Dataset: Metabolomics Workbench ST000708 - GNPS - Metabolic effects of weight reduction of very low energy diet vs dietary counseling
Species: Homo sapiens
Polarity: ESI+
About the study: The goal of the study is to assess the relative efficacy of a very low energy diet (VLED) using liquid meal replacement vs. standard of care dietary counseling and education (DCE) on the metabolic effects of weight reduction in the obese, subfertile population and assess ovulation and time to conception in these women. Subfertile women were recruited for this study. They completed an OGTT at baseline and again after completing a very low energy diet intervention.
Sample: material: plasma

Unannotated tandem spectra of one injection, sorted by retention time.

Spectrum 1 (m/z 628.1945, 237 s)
**LARGE [>30%]** 628.192 371.101 355.070
**MEDIUM [10-30%]** 445.116 429.091 341.018 297.079 281.050 266.998 223.064
**SMALL [<10%]** 611.174 593.156 445.156 389.108 241.073 207.030 149.039 73.050

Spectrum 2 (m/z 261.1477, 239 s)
**LARGE [>30%]** 140.002 99.979 98.976
**MEDIUM [10-30%]** 201.011 160.034 159.998 159.033 141.003
**SMALL [<10%]** 226.181 226.109 219.097 205.105 202.949 201.140 201.103 201.070 201.061 201.050 201.027 200.914 200.056 159.000 144.928 141.040 140.970 101.954 88.118 54.992

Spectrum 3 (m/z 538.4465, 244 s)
**LARGE [>30%]** 538.443
**MEDIUM [10-30%]** 521.128 417.061 413.266 281.050 100.112
**SMALL [<10%]** 521.521 418.126 417.020 343.016 283.079 283.056 282.053 223.080 223.064 223.057 147.077 147.061 83.087

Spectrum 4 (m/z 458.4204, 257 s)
**LARGE [>30%]** 458.420 398.296 88.112
**SMALL [<10%]** 285.165 173.040 155.030

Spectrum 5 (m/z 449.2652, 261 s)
**LARGE [>30%]** 449.268 282.279 59.063
**SMALL [<10%]** 350.341

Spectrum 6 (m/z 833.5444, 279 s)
**LARGE [>30%]** 833.544
**MEDIUM [10-30%]** 798.507 742.440 592.263 562.328 219.173 217.158
**SMALL [<10%]** 780.486 760.452 711.820 704.392 686.404 686.373 648.335 580.333 564.344 524.275 498.230 486.213 468.217 346.176 303.171 260.165 179.107 163.113 161.095

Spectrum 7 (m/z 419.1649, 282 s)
**LARGE [>30%]** 419.163 149.024
**MEDIUM [10-30%]** 298.948 127.148 71.087
**SMALL [<10%]** 384.331 363.115 358.939 314.940 298.934 293.173 281.122 280.123 273.218 272.035 271.054 252.883 238.971 231.009 230.004 228.996 224.048 167.036 161.125 121.030 118.012 85.104 57.077

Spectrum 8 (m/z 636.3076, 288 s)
**LARGE [>30%]** 621.325 621.296
**MEDIUM [10-30%]** 532.138 509.187
**SMALL [<10%]** 321.158

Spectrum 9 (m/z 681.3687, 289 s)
**LARGE [>30%]** 621.310
**MEDIUM [10-30%]** 681.368 565.247 509.185
**SMALL [<10%]** 453.122 335.177 279.115 271.205

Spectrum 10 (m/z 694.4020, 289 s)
**LARGE [>30%]** 694.396
**MEDIUM [10-30%]** 621.308 579.531
**SMALL [<10%]** 621.275 565.241 509.178 335.170 279.113 74.098

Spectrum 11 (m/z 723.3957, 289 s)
**LARGE [>30%]** 622.314 102.128
**MEDIUM [10-30%]** 621.308 103.132
**SMALL [<10%]** 721.115 566.243 510.189 509.185 454.128

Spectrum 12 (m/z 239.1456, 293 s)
**LARGE [>30%]** 197.091 163.075 155.041 127.052 105.036
**MEDIUM [10-30%]** 179.077 170.080 152.074 151.094 128.029 117.094 110.024 84.083 77.042
**SMALL [<10%]** 155.077 112.053 59.056

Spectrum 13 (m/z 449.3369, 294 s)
**LARGE [>30%]** 449.343 59.063
**SMALL [<10%]** 350.342

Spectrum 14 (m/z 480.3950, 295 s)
**LARGE [>30%]** 480.401 445.366 438.346 403.354 89.115 88.114
**MEDIUM [10-30%]** 463.404 463.373 395.269 371.092 337.278
**SMALL [<10%]** 427.346 395.244

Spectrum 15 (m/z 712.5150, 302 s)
**LARGE [>30%]** 712.519
**MEDIUM [10-30%]** 616.210 548.248 88.118
**SMALL [<10%]** 654.289 88.109

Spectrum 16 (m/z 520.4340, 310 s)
**LARGE [>30%]** 520.431 503.324 88.113
**MEDIUM [10-30%]** 391.203
**SMALL [<10%]** 460.395 447.290 447.268 414.274 404.366 391.223 371.110 371.093 355.074 347.206 335.136 307.099 207.030 177.096 171.135 102.131 102.126

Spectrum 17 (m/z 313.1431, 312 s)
**LARGE [>30%]** 313.146 205.087 149.023 91.055
**SMALL [<10%]** 271.936 239.075 121.028 57.084

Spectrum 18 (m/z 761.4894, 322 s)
**LARGE [>30%]** 761.497 688.393 576.506 219.174
**MEDIUM [10-30%]** 744.454 632.329
**SMALL [<10%]** 576.251 575.505 526.293 203.141 179.104 163.108

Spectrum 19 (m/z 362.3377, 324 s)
**LARGE [>30%]** 362.342
**SMALL [<10%]** 345.296 345.189 327.282 327.254 241.988 240.985 237.103 201.148 200.962 88.122

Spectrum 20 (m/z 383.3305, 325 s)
**LARGE [>30%]** 383.330 366.372
**MEDIUM [10-30%]** 349.346
**SMALL [<10%]** 331.334 322.991 149.134 121.101

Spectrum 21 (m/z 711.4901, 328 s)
**LARGE [>30%]** 652.470 528.475
**MEDIUM [10-30%]** 59.064
**SMALL [<10%]** 651.121 488.476

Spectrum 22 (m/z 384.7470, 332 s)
**LARGE [>30%]** 319.197
**MEDIUM [10-30%]** 384.742
**SMALL [<10%]** 367.373 320.197 318.174 267.174 267.158 163.017 162.952 106.990 86.099

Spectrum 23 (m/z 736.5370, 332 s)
**LARGE [>30%]** 736.547
**MEDIUM [10-30%]** 595.472 547.475
**SMALL [<10%]** 677.509 677.465 618.181 618.146 617.231 553.506 553.474 508.340 508.320 502.335 449.266

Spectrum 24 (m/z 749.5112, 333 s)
**LARGE [>30%]** 749.515
**MEDIUM [10-30%]** 502.334 450.297
**SMALL [<10%]** 747.090 709.431 690.478 635.418 635.392 616.191 616.165 566.479 547.493 547.468 502.310 450.333 391.225 339.293 338.285 337.279 313.277 313.251 184.083

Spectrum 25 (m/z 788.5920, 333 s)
**LARGE [>30%]** 730.539
**MEDIUM [10-30%]** 788.586 184.073
**SMALL [<10%]** 603.526

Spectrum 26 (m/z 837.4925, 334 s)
**LARGE [>30%]** 837.497 752.519
**MEDIUM [10-30%]** 693.448 652.541
**SMALL [<10%]** 569.455 547.469

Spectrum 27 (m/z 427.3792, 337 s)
**LARGE [>30%]** 315.250 297.246 185.115 139.112
**MEDIUM [10-30%]** 121.099
**SMALL [<10%]** 397.748

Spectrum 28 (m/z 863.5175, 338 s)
**LARGE [>30%]** 863.509 778.535
**MEDIUM [10-30%]** 719.459
**SMALL [<10%]** 819.521 595.464 573.490

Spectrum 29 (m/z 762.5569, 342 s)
**LARGE [>30%]** 762.557 621.488
**MEDIUM [10-30%]** 577.512
**SMALL [<10%]** 745.555 704.522 703.486 614.184 579.510 579.482 577.544 573.534 573.491 573.471 449.284 449.252 219.170 185.084 184.090 184.072

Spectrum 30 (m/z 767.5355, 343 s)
**LARGE [>30%]** 767.544 756.555
**MEDIUM [10-30%]** 757.545 708.472 184.074
**SMALL [<10%]** 719.459 626.494 595.480 584.480 502.326 313.271 86.099

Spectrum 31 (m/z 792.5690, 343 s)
**LARGE [>30%]** 339.288
**MEDIUM [10-30%]** 775.558 775.532 341.303 337.271 184.074
**SMALL [<10%]** 757.581 757.544 719.465 603.547 603.526 575.494 385.269 310.263

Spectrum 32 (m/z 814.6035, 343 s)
**LARGE [>30%]** 756.551
**MEDIUM [10-30%]** 814.604 184.073
**SMALL [<10%]** 629.539

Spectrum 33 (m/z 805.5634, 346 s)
**LARGE [>30%]** 788.544 221.181 220.178 219.173
**MEDIUM [10-30%]** 746.480 222.184
**SMALL [<10%]** 787.533 780.524 743.521 725.544 622.484 622.454 503.497 414.273 414.254 223.183 184.069

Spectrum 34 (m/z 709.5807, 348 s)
**LARGE [>30%]** 709.579
**MEDIUM [10-30%]** 650.508 526.520
**SMALL [<10%]** 707.331 526.562 502.493 496.512 184.078

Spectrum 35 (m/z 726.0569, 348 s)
**LARGE [>30%]** 667.484 666.483 543.494 542.489
**SMALL [<10%]** 726.048 502.498 146.981

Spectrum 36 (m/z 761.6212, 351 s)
**LARGE [>30%]** 703.577 184.072
**MEDIUM [10-30%]** 756.563
**SMALL [<10%]** 756.539 744.567 744.545 703.620 595.456 577.510 576.495 464.308 219.174 186.080 185.076

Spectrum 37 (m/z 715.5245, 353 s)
**LARGE [>30%]** 616.173 574.489 184.073
**SMALL [<10%]** 600.499 573.487 185.076

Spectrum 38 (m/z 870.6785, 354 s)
**LARGE [>30%]** 783.569
**MEDIUM [10-30%]** 651.533 184.073
**SMALL [<10%]** 870.675 852.611 852.549 810.600 782.574 782.538 685.359 604.539 449.297 342.310 341.307 287.240

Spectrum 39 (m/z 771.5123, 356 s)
**LARGE [>30%]** 771.521
**MEDIUM [10-30%]** 577.511 184.074
**SMALL [<10%]** 582.533 363.287 337.283 194.999 185.075 125.004

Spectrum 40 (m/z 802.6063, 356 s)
**LARGE [>30%]** 744.551
**MEDIUM [10-30%]** 219.174 184.073
**SMALL [<10%]** 743.475 619.471 220.177
